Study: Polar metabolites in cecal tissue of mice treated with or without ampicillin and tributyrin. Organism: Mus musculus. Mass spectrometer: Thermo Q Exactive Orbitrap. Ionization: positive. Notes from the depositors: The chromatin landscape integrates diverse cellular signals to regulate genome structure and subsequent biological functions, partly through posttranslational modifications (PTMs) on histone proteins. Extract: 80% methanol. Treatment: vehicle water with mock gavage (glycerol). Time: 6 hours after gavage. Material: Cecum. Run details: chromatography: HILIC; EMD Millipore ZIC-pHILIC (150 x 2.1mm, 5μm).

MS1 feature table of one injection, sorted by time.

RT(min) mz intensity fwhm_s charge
3.01 730.573 3.3e5 44 -
3.01 870.693 2.1e5 53 -
3.01 637.305 1.8e5 111 -
3.01 797.587 1.7e5 46 -
3.01 816.644 1.3e5 33 -
3.01 801.618 1.1e5 15 -
3.01 606.554 1.1e5 9 -
3.01 650.439 1.1e5 11 -
3.01 801.654 1.0e5 9 -
3.01 740.555 5.4e4 7 -
3.03 126.066 5.7e4 35 -
3.03 62.060 3.9e4 259 -
3.04 806.604 2.0e5 42 -
3.04 842.663 2.0e5 29 -
3.04 726.540 1.6e5 57 -
3.04 792.589 1.4e5 61 -
3.04 743.638 8.4e4 28 -
3.04 681.585 6.6e4 105 -
3.04 723.513 6.6e4 17 -
3.04 856.677 6.1e4 17 -
3.04 450.378 4.0e4 9 -
3.06 190.107 4.5e5 24 1
3.06 88.112 2.0e5 107 -
3.06 101.071 1.7e5 18 -
3.06 150.112 1.3e5 37 -
3.06 204.123 8.1e4 40 -
3.06 160.097 7.7e4 39 -
3.06 157.170 7.6e4 37 -
3.06 394.290 4.6e4 55 -
3.07 610.540 1.6e5 37 1
3.07 713.608 1.1e5 31 -
3.07 692.521 7.0e4 20 -
3.07 738.542 6.2e4 57 -
3.07 854.698 5.6e4 26 -
3.07 716.556 5.5e4 7 -
3.07 678.566 5.4e4 29 -
3.09 134.081 5.3e5 35 1
3.09 86.060 4.6e5 76 1
3.09 59.061 2.4e5 42 -
3.09 284.331 1.6e5 20 1
3.09 106.086 1.4e5 35 -
3.09 194.118 1.2e5 40 -
3.09 246.170 1.1e5 29 -
3.09 129.139 6.0e4 46 -
3.09 115.123 5.7e4 35 -
3.09 143.154 5.7e4 44 -
3.09 348.311 5.0e4 29 -
3.09 278.223 4.6e4 22 -
3.09 359.315 4.0e4 26 -
3.09 305.303 3.8e4 29 -
3.09 257.149 3.6e4 18 -
3.10 749.530 2.3e5 63 -
3.10 804.552 2.0e5 57 -
3.10 738.506 1.6e5 46 -
3.10 732.585 1.4e5 44 -
3.10 636.556 1.3e5 74 1
3.10 687.577 1.3e5 41 1
3.10 795.570 1.2e5 48 -
3.10 702.540 1.2e5 41 -
3.10 652.551 6.5e4 9 -
3.10 638.570 6.0e4 33 -
3.10 850.667 5.7e4 13 -
3.10 449.149 4.8e4 17 -
3.10 521.512 4.5e4 11 -
3.12 139.098 1.3e5 53 -
3.12 376.342 4.1e4 26 -
3.13 680.582 1.4e5 65 -
3.13 871.697 1.3e5 46 -
3.13 635.543 8.5e4 24 -
3.13 798.535 5.3e4 33 -
3.13 679.479 4.4e4 11 -
3.13 662.571 4.3e4 22 -
3.13 578.522 4.1e4 31 -
3.13 800.578 3.7e4 18 -
3.13 452.284 3.6e4 17 -
3.16 61.040 3.1e5 87 -
3.16 304.300 1.5e5 26 -
3.16 72.977 7.8e4 11 -
3.16 88.050 3.6e4 105 -
3.16 714.605 4.5e5 40 1
3.16 742.634 2.0e5 39 -
3.16 777.561 1.4e5 61 -
3.16 822.538 5.6e4 22 -
3.16 531.274 5.0e4 81 -
3.19 338.342 2.9e5 59 1
3.19 162.055 4.1e4 44 -
3.19 685.577 9.3e4 29 -
3.19 727.545 8.0e4 42 -
3.19 466.175 5.3e4 20 -
3.19 748.614 3.9e4 30 -
3.22 154.097 3.9e4 87 -
3.22 722.509 1.1e5 46 -
3.22 634.452 1.0e5 17 -
3.22 796.525 9.5e4 48 -
3.22 824.554 6.7e4 44 -
3.22 458.347 6.2e4 13 -
3.22 664.456 5.5e4 78 -
3.22 615.498 3.8e4 26 -
3.25 124.039 4.4e4 83 -
3.25 102.066 4.0e4 111 -
3.25 297.084 3.9e4 86 -
3.25 716.610 6.7e4 26 -
3.28 164.082 4.3e4 68 -
3.28 739.510 7.0e4 42 -
3.28 721.555 6.2e4 28 -
3.28 820.524 5.8e4 22 1
3.31 774.540 1.4e5 55 -
3.31 668.546 4.8e4 39 -
3.31 825.618 4.0e4 20 -
3.31 863.634 3.9e4 13 -
3.34 200.164 4.1e4 114 -
3.37 797.527 4.7e4 42 -
3.37 654.565 4.5e4 42 -
3.37 617.513 4.2e4 59 -
3.40 125.062 3.8e4 70 -
3.44 790.535 1.5e5 44 -
3.44 820.583 5.7e4 35 1
3.44 764.596 4.0e4 17 -
3.46 132.077 6.6e4 87 -
3.50 791.539 9.9e4 30 -
3.50 453.343 5.2e4 26 -
3.50 521.512 4.7e4 31 -
3.50 762.505 4.3e4 26 -
3.55 258.116 1.8e5 18 -
3.71 72.977 7.7e4 30 -
3.81 692.521 3.8e4 26 -
3.84 491.299 5.5e4 37 -
3.86 147.076 5.6e4 92 -
3.86 214.180 3.7e4 109 -
3.89 244.100 5.0e4 20 -
3.89 160.901 4.3e4 72 -
3.90 656.337 4.0e4 13 -
3.96 72.978 6.5e4 15 -
3.96 230.248 3.8e4 39 -
3.96 858.597 4.0e4 17 -
3.99 817.646 3.6e4 9 -
4.02 149.023 3.9e4 26 -
4.05 718.595 5.0e4 24 -
4.05 526.293 4.7e4 28 -
4.05 649.518 4.6e4 39 -
4.05 677.552 4.2e4 11 -
4.08 732.583 5.1e4 11 -
4.12 608.465 1.4e5 50 -
4.12 730.595 1.0e5 26 -
4.12 613.555 7.3e4 30 -
4.12 502.293 4.8e4 55 -
4.12 773.493 3.7e4 7 -
4.14 276.196 2.4e5 107 -
4.15 653.550 1.4e5 41 1
4.15 655.566 9.7e4 50 -
4.15 806.603 6.6e4 44 -
4.17 153.066 2.8e5 92 -
4.17 272.131 2.4e5 20 1
4.17 276.138 8.4e4 18 -
4.18 613.519 1.2e5 31 1
4.18 874.544 7.1e4 33 -
4.18 809.649 6.5e4 41 -
4.18 583.324 4.9e4 28 -
4.18 615.533 3.7e4 33 -
4.18 603.293 3.7e4 28 -
4.18 537.535 3.6e4 37 -
4.20 89.071 1.0e5 61 -
4.20 144.927 5.6e4 76 -
4.20 128.953 4.3e4 70 -
4.20 78.956 4.3e4 48 -
4.20 137.071 3.7e4 171 -
4.21 689.558 4.5e5 59 1
4.21 602.522 4.3e5 37 -
4.21 652.536 1.5e5 43 -
4.21 597.487 1.5e5 33 -
4.21 744.589 1.4e5 67 -
4.21 631.557 8.9e4 41 -
4.21 457.331 3.9e4 18 -
4.23 72.978 5.5e4 17 -
4.24 623.503 2.7e5 37 1
4.24 663.453 7.5e4 103 -
4.24 733.613 5.7e4 48 -
4.24 827.667 4.3e4 30 -
4.26 304.158 3.9e4 24 -
4.27 600.506 5.2e5 35 -
4.27 859.532 4.3e5 33 -
4.27 651.534 3.4e5 50 -
4.27 675.543 2.6e5 54 1
4.27 594.376 7.0e4 52 -
4.27 833.517 4.6e4 26 -
4.30 233.915 1.8e5 13 -
4.30 235.913 1.6e5 13 -
4.30 210.087 7.7e4 90 -
4.30 332.186 4.8e4 235 -
4.30 857.516 8.1e4 28 -
4.30 622.407 5.8e4 57 1
4.33 184.060 2.0e5 15 1
4.33 190.053 5.0e4 15 -
4.33 861.547 2.9e5 37 1
4.33 678.565 4.7e4 30 -
4.33 820.584 4.1e4 22 -
4.33 536.165 3.6e4 7 -
4.36 299.149 6.0e4 39 -
4.36 103.955 4.0e4 18 -
4.36 860.535 2.7e5 31 -
